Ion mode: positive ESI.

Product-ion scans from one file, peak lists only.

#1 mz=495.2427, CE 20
495.2427  10;
409.1588  100;
45.4629  2;
45.4606  2

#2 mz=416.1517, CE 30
281.0987  36;
136.0618  100

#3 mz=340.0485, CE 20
340.0512  7;
228.9989  11;
227.9952  100

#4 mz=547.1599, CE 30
529.1516  27;
487.1397  100

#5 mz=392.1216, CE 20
392.1220  100;
149.0229  9

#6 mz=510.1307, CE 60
109.0447  100;
83.0290  5

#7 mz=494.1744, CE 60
316.1209  66;
57.0697  100

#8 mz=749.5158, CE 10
749.5180  100;
591.4262  1

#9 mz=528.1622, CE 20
528.1625  100;
510.1516  56;
142.1584  9

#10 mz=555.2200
555.2198  100;
513.1727  11;
471.1257  39

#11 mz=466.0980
466.0983  100;
254.0535  3

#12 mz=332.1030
332.1019  54;
290.0916  100
